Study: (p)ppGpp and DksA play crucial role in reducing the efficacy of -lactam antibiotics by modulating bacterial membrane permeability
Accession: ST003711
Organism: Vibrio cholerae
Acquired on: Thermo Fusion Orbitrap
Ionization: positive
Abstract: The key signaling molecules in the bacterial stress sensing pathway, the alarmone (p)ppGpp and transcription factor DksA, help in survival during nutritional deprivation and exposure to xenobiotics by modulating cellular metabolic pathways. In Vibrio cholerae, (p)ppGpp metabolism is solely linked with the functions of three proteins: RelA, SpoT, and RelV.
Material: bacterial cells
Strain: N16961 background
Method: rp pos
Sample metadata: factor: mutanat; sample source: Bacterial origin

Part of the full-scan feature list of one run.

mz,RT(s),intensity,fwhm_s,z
192.0084,526,5.6e3,50,-
116.0166,526,5.2e3,53,-
208.1777,526,4.3e3,11,-
225.1097,527,3.2e4,7,-
252.1806,527,2.9e4,7,-
207.1591,527,1.7e4,9,-
923.7122,527,1.4e4,9,-
165.0909,527,1.1e4,34,-
131.9614,527,1.1e4,115,-
931.7189,527,9.7e3,11,-
225.1480,527,8.6e3,50,-
203.1278,527,8.3e3,16,-
172.9787,527,6.4e3,59,-
226.1591,527,5.5e3,23,-
181.0839,527,4.7e3,12,-
136.9896,529,2.3e4,87,-
239.1280,529,1.8e4,14,-
151.0754,529,1.6e4,11,-
286.1650,529,1.4e4,7,-
205.1205,529,1.1e4,18,-
137.0962,529,9.2e3,101,-
223.1330,529,8.8e3,28,-
335.1103,529,8.2e3,12,-
359.2106,529,8.2e3,99,-
318.1445,529,7.2e3,69,-
464.1438,529,5.6e3,41,-
86.0602,529,5.3e3,14,-
179.1067,531,3.2e4,9,-
291.1203,531,1.7e4,11,-
315.1341,531,1.3e4,14,-
228.2322,531,1.1e4,318,-
141.0909,531,1.1e4,12,-
423.1416,531,1.0e4,9,-
265.1411,531,7.9e3,27,-
127.9794,531,6.4e3,73,-
82.9450,531,6.1e3,149,-
133.9617,531,6.0e3,78,-
183.0992,533,3.3e4,7,-
155.1067,533,2.7e4,50,-
288.2534,533,2.6e4,7,-
197.1173,533,2.5e4,9,-
214.0897,533,2.4e4,7,-
294.1701,533,2.4e4,9,-
263.1253,533,1.1e4,30,-
563.1617,533,9.2e3,32,-
207.1368,533,8.2e3,37,-
365.1056,533,7.1e3,25,-
149.1325,533,6.3e3,39,-
158.0125,533,5.6e3,27,-
136.9542,533,5.3e3,21,-
103.0064,533,4.7e3,30,-
290.2690,534,1.8e4,5,-
177.0887,534,1.7e4,7,-
181.1223,534,1.2e4,53,-
299.2468,534,7.0e3,20,-
205.1435,536,2.8e4,7,-
151.0053,536,5.0e3,14,-
207.0992,538,3.2e4,7,-
214.1801,538,3.1e4,7,-
455.1313,538,2.6e4,7,-
87.0442,538,2.1e4,11,-
183.1370,538,1.9e4,16,-
185.1173,538,1.7e4,9,-
154.9557,538,1.1e4,85,-
285.1097,538,8.9e3,20,-
311.1467,538,8.5e3,12,-
289.1047,538,8.1e3,12,-
175.1329,538,5.5e3,34,-
250.2014,538,5.1e3,18,-
217.2163,538,4.6e3,16,-
283.1178,540,1.3e4,9,-
275.1253,540,1.1e4,27,-
249.1481,540,9.5e3,14,-
277.1046,540,9.5e3,7,-
235.0966,540,6.5e3,12,-
306.3004,540,5.6e3,32,-
469.0992,540,5.4e3,11,-
187.1329,542,1.4e4,23,-
442.3010,542,1.1e4,80,-
335.2542,542,1.1e4,7,-
186.2216,542,1.1e4,11,-
249.1124,542,8.9e3,7,-
207.0628,542,8.3e3,36,-
212.0530,542,6.3e3,39,-
233.0769,542,6.1e3,25,-
178.9460,542,5.7e3,14,-
225.0887,542,5.6e3,14,-
313.2738,542,5.5e3,20,-
203.1067,543,2.8e4,11,-
80.9480,543,2.2e4,122,-
307.1156,543,1.6e4,9,-
125.9863,543,1.6e4,129,-
223.0963,543,1.3e4,11,-
140.0319,543,1.3e4,41,-
183.1380,543,1.2e4,59,-
140.9525,543,1.2e4,126,-
189.0889,543,1.1e4,7,-
205.1222,543,8.0e3,20,-
468.1021,543,6.9e3,48,-
306.2428,543,6.0e3,41,-
177.9927,543,5.1e3,12,-
184.0581,545,3.1e4,108,-
239.1251,545,2.7e4,11,-
229.1199,545,1.4e4,9,-
94.0653,545,1.1e4,316,-
201.1485,545,1.1e4,105,-
197.1149,545,1.0e4,71,-
162.9737,545,9.6e3,41,-
221.1173,545,7.5e3,18,-
429.0888,545,5.8e3,25,-
138.0550,545,5.2e3,16,-
179.1043,547,2.3e4,5,-
367.2691,547,1.3e4,7,-
315.3006,547,1.3e4,7,-
206.1023,547,1.3e4,140,-
243.0992,547,1.0e4,28,-
163.1118,547,9.7e3,34,-
277.2651,547,9.5e3,43,-
109.0761,547,8.0e3,341,-
235.1306,547,7.6e3,32,-
217.1435,547,6.6e3,20,-
177.0071,547,5.9e3,48,-
284.2277,549,3.3e4,135,-
163.0390,549,2.9e4,9,-
181.0496,549,2.1e4,11,-
151.0452,549,1.1e4,94,-
303.1204,549,8.0e3,16,-
218.0280,549,6.5e3,50,-
289.1411,549,5.4e3,20,-
293.1358,550,2.4e4,20,-
279.1202,550,2.4e4,9,-
313.2007,550,1.9e4,9,-
115.1118,550,1.9e4,21,-
251.1284,550,1.8e4,9,-
257.1148,550,1.6e4,9,-
257.0785,550,1.1e4,23,-
237.1489,550,1.0e4,21,-
103.9782,550,1.0e4,204,-
288.1806,550,9.6e3,14,-
122.9296,550,6.9e3,66,-
229.1433,550,6.5e3,16,-
369.1888,550,5.7e3,11,-
157.0836,552,3.2e4,149,-
191.1642,552,3.1e4,7,-
193.1223,552,2.3e4,27,-
315.1340,552,2.2e4,7,-
419.1700,552,2.0e4,14,-
292.2847,552,1.9e4,459,-
452.2773,552,1.6e4,11,-
235.1332,552,1.1e4,14,-
163.9876,552,5.8e3,50,-
209.1148,554,2.9e4,11,-
195.1016,554,2.4e4,5,-
455.2254,554,2.0e4,7,-
305.1359,554,1.6e4,16,-
159.1169,554,1.6e4,7,-
285.2425,554,1.1e4,57,-
185.0961,554,1.0e4,11,-
302.1444,554,8.6e3,78,-
315.1568,554,6.9e3,32,-
81.0530,554,6.9e3,59,-
425.1571,556,3.4e4,19,-
299.1256,556,1.0e4,55,-
403.1751,556,7.9e3,9,-
185.0809,556,6.8e3,18,-
505.2540,556,6.5e3,11,-
161.0961,556,5.9e3,20,-
253.0835,558,2.9e4,7,-
279.0934,558,2.8e4,20,-
150.1125,558,2.7e4,83,-
121.1013,558,1.6e4,11,-
243.1355,558,1.2e4,12,-
227.1643,558,8.8e3,55,-
241.1799,558,7.5e3,21,-
457.3500,558,7.0e3,21,-
213.1486,558,6.5e3,7,-
245.1148,559,3.3e4,7,-
261.1460,559,3.1e4,9,-
217.1199,559,2.8e4,7,-
353.2299,559,1.1e4,7,-
333.1676,559,8.3e3,14,-
249.1488,561,2.4e4,14,-
770.5030,561,2.2e4,14,-
205.1224,561,1.9e4,5,-
741.4680,561,1.0e4,16,-
174.1278,561,9.6e3,69,-
828.4005,561,9.1e3,18,-
739.5303,561,7.8e3,12,-
177.1274,563,2.4e4,9,-
223.1693,565,3.3e4,19,-
359.2106,565,6.2e3,12,-
225.1486,566,3.3e4,21,-
382.2101,566,3.1e4,7,-
291.1940,566,2.9e4,11,-
214.2528,566,2.2e4,7,-
807.4234,566,1.7e4,46,-
307.1906,566,1.3e4,85,-
183.1016,566,6.4e3,12,-
398.3384,568,3.0e4,7,-
659.4797,568,1.8e4,7,-
560.3669,568,1.7e4,7,-
173.1536,570,2.6e4,7,-
87.0442,570,2.0e4,9,-
257.1148,572,2.4e4,7,-
165.1274,572,1.6e4,28,-
277.0718,572,1.1e4,11,-
147.1200,572,1.0e4,50,-
123.0553,572,6.3e3,7,-
175.1117,573,3.2e4,7,-
184.0580,573,2.3e4,34,-
255.0588,573,2.2e4,44,-
263.0561,573,1.7e4,19,-
845.4641,573,1.6e4,37,-
237.1851,573,1.4e4,23,-
167.1431,573,1.3e4,94,-
144.0656,573,1.0e4,89,-
107.9669,573,9.1e3,14,-
409.1624,573,8.4e3,14,-
245.0785,573,8.3e3,14,-
80.9480,573,7.7e3,16,-
129.0911,573,7.5e3,27,-
162.9736,573,7.5e3,12,-
227.2005,575,1.9e4,67,-
792.4846,575,1.3e4,34,-
818.4459,575,1.1e4,25,-
312.2171,575,1.1e4,11,-
154.9557,575,8.4e3,9,-
808.4164,575,8.1e3,16,-
271.1304,577,3.0e4,23,-
325.2713,577,1.8e4,14,-
457.3500,577,1.5e4,12,-
303.2894,577,1.4e4,12,-
285.1912,577,1.4e4,59,-
205.1223,577,1.3e4,14,-
828.4010,577,1.2e4,20,-
790.4471,577,1.0e4,27,-
154.1308,577,8.2e3,30,-
201.1274,579,3.4e4,7,-
239.1252,579,1.3e4,11,-
141.0911,579,1.3e4,51,-
678.4702,579,1.1e4,28,-
193.1223,579,1.1e4,23,-
197.0177,579,8.3e3,25,-
791.4812,580,2.4e4,44,-
237.1489,580,1.9e4,9,-
379.2818,580,1.8e4,12,-
172.1696,580,1.7e4,11,-
206.1023,580,1.1e4,123,-
175.9852,580,1.0e4,44,-
371.1628,580,1.0e4,28,-
175.0358,580,9.2e3,21,-
202.0331,580,8.4e3,60,-
465.2613,580,7.3e3,18,-
203.1407,582,3.5e4,9,-
435.4423,582,3.3e4,12,1
478.3680,582,2.0e4,18,-
207.1378,582,1.5e4,18,-
186.1853,582,1.3e4,9,-
180.1464,582,1.3e4,23,-
251.1615,582,1.2e4,20,-
214.1131,582,1.2e4,57,-
120.0198,582,8.0e3,25,-
229.1798,582,7.9e3,28,-
816.4471,584,2.4e4,44,-
452.2773,584,2.3e4,14,-
823.4830,584,1.7e4,32,1
413.2664,584,1.7e4,87,-
189.1274,584,1.6e4,28,-
69.0700,584,1.4e4,282,-
208.1544,584,9.8e3,36,-
257.1359,584,9.2e3,57,-
244.2272,586,2.9e4,7,-
765.4655,586,2.0e4,46,1
800.4749,586,1.9e4,41,-
253.1802,586,1.1e4,11,-
392.2877,586,9.4e3,78,-
120.9807,586,9.2e3,7,-
365.1056,586,7.7e3,18,-
373.3789,588,3.0e4,14,-
270.2792,588,2.3e4,12,-
555.2568,588,1.8e4,21,-
162.9913,588,1.8e4,23,-
785.4631,588,1.6e4,57,-
775.4207,588,1.2e4,57,-
720.5335,588,1.2e4,32,-
183.1744,588,9.8e3,32,-
105.0398,588,9.8e3,165,-
515.2640,588,8.7e3,12,-
123.0554,588,6.9e3,7,-
150.1125,589,3.3e4,162,-
553.2410,589,1.7e4,20,-
317.3244,589,1.6e4,9,-
784.4975,589,1.2e4,39,-
513.2483,589,1.2e4,14,-
744.9853,589,1.2e4,21,-
237.1847,589,1.1e4,12,-
120.9808,589,8.6e3,21,-
750.9926,589,8.5e3,23,-
289.1794,589,7.9e3,16,-
185.0809,589,7.6e3,14,-
329.1725,589,7.3e3,12,-
347.1842,591,1.7e4,18,-
454.2929,591,1.6e4,21,-
187.1118,591,1.4e4,21,-
759.4474,591,1.3e4,62,-
728.5093,591,1.3e4,36,-
485.8428,591,1.3e4,39,-
312.1966,591,1.3e4,43,-
720.4900,591,9.8e3,60,-
243.1955,591,9.1e3,21,-
233.0769,591,8.7e3,41,-
225.1832,591,8.4e3,14,-
81.0172,591,8.4e3,20,-
209.1900,591,7.2e3,9,-
253.1409,593,2.3e4,9,-
806.4180,593,1.9e4,48,-
721.6467,593,1.6e4,32,-
711.4531,593,1.6e4,28,-
165.0910,593,1.5e4,7,-
531.2589,593,1.1e4,20,-
817.4488,593,9.7e3,43,-
371.3633,595,2.6e4,11,-
337.0749,595,1.9e4,9,-
695.4853,595,1.8e4,48,-
271.1325,595,1.5e4,9,-
801.4369,595,1.4e4,53,-
716.7582,595,1.0e4,25,-
313.1988,595,8.8e3,28,-
293.2087,596,1.9e4,9,-
921.5083,596,1.8e4,14,-
716.2813,596,9.6e3,21,-
774.5278,596,8.3e3,32,-
735.4741,596,7.2e3,12,-
289.1410,598,2.3e4,7,-
209.1536,598,2.3e4,9,-
331.1887,598,2.1e4,9,-
320.3160,598,1.4e4,48,-
303.2894,598,1.0e4,7,-
335.2194,598,1.0e4,23,-
141.0911,598,7.1e3,14,-
162.9737,598,6.7e3,16,-
299.1617,600,3.3e4,9,-
291.1957,600,2.8e4,11,-
247.1696,600,1.9e4,12,-
297.0825,600,1.2e4,43,-
370.7483,600,1.2e4,48,-
285.1850,600,7.8e3,14,-
257.1511,602,2.6e4,7,-
221.1173,602,2.5e4,12,-
213.1849,602,2.4e4,20,-
376.3058,602,2.0e4,7,-
754.4795,602,1.8e4,32,-
617.9331,602,1.4e4,16,2
723.5083,602,1.3e4,55,-
737.9848,602,1.2e4,50,-
493.8293,602,9.9e3,14,-
442.3010,602,9.2e3,39,-
459.3283,602,8.2e3,11,-
731.4778,604,1.5e4,37,-
425.2874,604,1.2e4,7,-
267.0327,604,1.1e4,151,-
304.2306,604,1.1e4,14,-
273.1851,604,1.0e4,32,-
712.5119,604,1.0e4,37,-
598.3978,604,9.4e3,14,-
343.1880,604,8.3e3,20,-
275.2008,605,2.5e4,34,-
727.5075,605,2.4e4,36,2
272.2585,605,1.6e4,9,-
339.2507,605,1.2e4,12,-
751.4955,605,1.0e4,21,-
321.2061,605,7.6e3,16,-
237.1852,607,2.9e4,5,-
279.2320,607,2.5e4,7,-
233.1538,607,2.4e4,9,-
730.4743,607,2.3e4,37,2
728.4838,607,1.8e4,23,-
269.2114,607,1.7e4,28,-
710.4726,607,1.7e4,53,1
595.9197,607,1.5e4,20,2
673.4805,607,1.5e4,57,-
656.4260,607,1.3e4,36,-
259.2057,607,1.1e4,21,-
251.2007,607,8.0e3,14,-
259.1904,609,2.1e4,18,-
272.2042,609,1.5e4,36,-
201.1273,609,1.3e4,7,-
576.3846,609,1.2e4,11,-
370.7533,609,1.0e4,46,-
665.5329,609,9.4e3,32,-
320.2924,611,2.4e4,9,-
573.9066,611,1.9e4,14,2
341.2663,611,8.7e3,59,-
217.1587,612,3.3e4,11,-
265.1772,612,2.4e4,11,-
551.8937,612,2.2e4,16,2
317.2114,612,1.5e4,34,-
742.4706,612,1.5e4,62,-
549.4160,612,1.3e4,12,-
234.0972,612,1.2e4,190,-
